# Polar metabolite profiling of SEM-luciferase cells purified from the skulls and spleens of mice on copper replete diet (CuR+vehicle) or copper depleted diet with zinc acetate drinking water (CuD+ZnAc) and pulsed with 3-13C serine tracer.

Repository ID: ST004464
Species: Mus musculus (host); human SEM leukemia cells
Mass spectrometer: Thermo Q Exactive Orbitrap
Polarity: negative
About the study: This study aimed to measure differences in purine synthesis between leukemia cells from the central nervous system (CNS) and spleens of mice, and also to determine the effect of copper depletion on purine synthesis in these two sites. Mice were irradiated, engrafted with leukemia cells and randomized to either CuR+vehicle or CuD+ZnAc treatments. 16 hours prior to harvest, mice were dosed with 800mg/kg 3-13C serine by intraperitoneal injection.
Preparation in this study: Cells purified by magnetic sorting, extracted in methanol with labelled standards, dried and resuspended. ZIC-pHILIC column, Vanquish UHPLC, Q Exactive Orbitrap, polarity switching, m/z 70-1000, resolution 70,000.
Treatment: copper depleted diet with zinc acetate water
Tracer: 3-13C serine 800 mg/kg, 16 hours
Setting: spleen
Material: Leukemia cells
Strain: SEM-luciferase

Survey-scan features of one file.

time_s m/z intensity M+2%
110 394.271 3.4e5 -
110 965.520 3.3e5 -
110 816.543 3.2e5 -
110 353.975 3.2e5 -
110 632.177 2.5e5 -
111 209.086 4.1e5 -
111 338.108 3.6e5 -
111 351.005 3.5e5 -
111 393.264 3.5e5 -
111 248.582 3.4e5 -
111 335.224 3.2e5 -
111 671.390 3.1e5 -
111 220.147 2.9e5 -
111 321.210 2.6e5 -
111 270.135 2.2e5 -
112 846.593 2.3e6 -
112 870.593 1.9e6 -
112 798.254 1.4e6 22
112 763.567 1.4e6 -
112 368.071 9.2e5 -
112 227.166 6.0e5 -
112 792.546 5.3e5 -
112 746.516 5.0e5 -
112 892.575 4.6e5 -
112 350.308 3.3e5 -
112 539.308 3.3e5 -
112 735.175 2.8e5 -
112 849.611 2.7e5 -
112 316.012 2.7e5 -
112 832.987 2.6e5 -
112 167.018 2.6e5 -
112 287.223 2.6e5 -
112 108.004 2.5e5 -
113 326.189 3.5e6 -
113 818.561 2.5e6 -
113 506.980 2.3e6 -
113 276.988 2.2e6 -
113 485.993 1.9e6 -
113 750.551 1.7e6 -
113 742.544 1.2e6 -
113 260.993 1.0e6 -
113 350.017 9.5e5 -
113 271.228 8.2e5 -
113 740.527 7.6e5 -
113 137.025 7.3e5 -
113 536.505 6.9e5 -
113 470.256 6.7e5 -
113 458.971 6.2e5 -
113 554.134 6.0e5 -
113 105.751 6.0e5 -
113 257.990 5.8e5 -
113 382.999 5.8e5 -
113 94.753 5.8e5 -
113 337.014 5.7e5 -
113 325.167 5.6e5 -
113 768.553 5.4e5 -
113 894.591 5.2e5 -
113 498.290 5.2e5 -
113 283.192 5.2e5 -
113 319.229 4.9e5 -
113 290.991 4.8e5 -
113 363.979 4.8e5 -
113 556.167 4.7e5 -
113 215.166 4.5e5 -
113 627.363 4.4e5 -
113 305.019 4.3e5 -
113 313.239 4.3e5 -
113 195.139 4.3e5 -
113 791.549 4.2e5 -
113 806.595 4.0e5 -
113 829.583 3.7e5 -
113 267.161 3.7e5 -
113 94.113 3.5e5 -
113 299.187 3.4e5 -
113 830.594 3.2e5 -
113 337.312 3.2e5 -
113 291.161 3.0e5 -
113 91.717 2.9e5 -
115 408.982 2.8e6 -
115 482.757 1.2e6 -
115 722.518 1.1e6 -
115 349.978 9.4e5 -
115 394.008 7.3e5 -
115 249.150 6.7e5 -
115 285.208 6.0e5 -
115 253.145 5.5e5 -
115 423.235 5.1e5 -
115 154.996 5.1e5 -
115 551.958 4.7e5 -
115 804.581 4.4e5 -
115 776.561 4.4e5 -
115 94.114 3.5e5 -
115 379.208 3.4e5 -
115 255.161 3.1e5 -
115 726.548 3.0e5 -
115 716.527 3.0e5 -
115 229.181 2.8e5 -
115 183.139 2.5e5 -
116 378.982 2.2e6 -
116 180.013 1.7e6 -
116 210.041 8.5e5 -
116 226.007 8.2e5 -
116 456.940 7.4e5 -
116 269.140 6.5e5 -
116 185.155 6.3e5 -
116 168.966 6.2e5 -
116 209.155 6.1e5 -
116 410.979 5.4e5 -
116 426.988 4.8e5 -
116 422.766 4.6e5 -
116 378.811 4.0e5 -
116 744.556 4.0e5 -
116 225.011 3.5e5 -
116 354.103 3.4e5 -
116 583.336 3.4e5 -
116 273.478 3.1e5 -
116 495.282 2.9e5 -
116 522.954 2.7e5 -
116 324.092 2.6e5 -
116 341.207 2.5e5 -
116 307.156 2.2e5 -
117 221.082 1.5e6 -
117 393.023 1.3e6 -
117 277.181 8.0e5 -
117 251.484 6.6e5 -
117 223.134 6.5e5 -
117 639.902 5.2e5 -
117 314.951 4.4e5 -
117 376.253 4.0e5 -
117 214.001 3.2e5 -
118 456.975 1.2e6 -
118 289.981 6.0e5 -
118 213.186 5.8e5 -
118 503.974 5.6e5 -
118 243.197 5.3e5 -
118 421.228 4.6e5 -
118 172.143 3.8e5 -
118 795.563 3.7e5 -
118 332.985 3.6e5 -
118 327.191 3.5e5 -
118 351.219 3.5e5 -
118 480.310 3.2e5 -
118 313.175 2.5e5 -
119 270.208 6.8e5 -
119 199.134 6.3e5 -
119 213.150 6.0e5 -
119 352.323 5.8e5 -
119 341.197 5.6e5 -
119 591.945 4.3e5 -
119 114.936 4.3e5 -
119 334.002 4.3e5 -
119 270.172 4.0e5 -
119 471.071 2.7e5 -
120 123.015 9.2e5 -
120 327.181 8.3e5 -
120 211.134 6.6e5 -
120 219.176 5.2e5 -
120 240.034 5.2e5 -
120 354.963 4.4e5 -
120 256.192 4.3e5 -
120 557.331 4.2e5 -
120 322.074 3.8e5 -
120 368.318 3.7e5 -
120 181.054 2.9e5 -
120 448.308 2.8e5 -
120 174.017 2.3e5 -
121 171.139 2.5e6 -
121 584.359 1.2e6 -
121 221.155 5.5e5 -
121 582.343 4.2e5 -
121 376.974 3.4e5 -
121 173.009 2.3e5 -
123 457.054 2.2e6 -
123 211.098 5.2e5 -
123 243.034 5.2e5 -
123 323.121 4.0e5 -
123 366.064 4.0e5 -
123 177.092 3.8e5 -
124 258.008 1.8e6 -
124 137.941 1.6e6 -
124 132.057 1.2e6 -
124 236.106 5.9e5 -
124 264.159 4.0e5 -
124 410.998 3.9e5 -
124 227.185 3.8e5 -
124 201.150 3.7e5 -
124 229.987 3.2e5 -
124 257.176 3.2e5 -
124 139.938 2.7e5 -
124 409.237 2.5e5 -
125 128.036 3.0e6 -
125 212.012 1.7e6 36
125 646.247 1.2e6 -
125 556.328 1.1e6 -
125 85.004 9.8e5 -
125 344.036 5.1e5 -
125 239.060 5.1e5 -
125 235.122 4.1e5 -
125 359.172 4.0e5 -
125 389.129 3.9e5 -
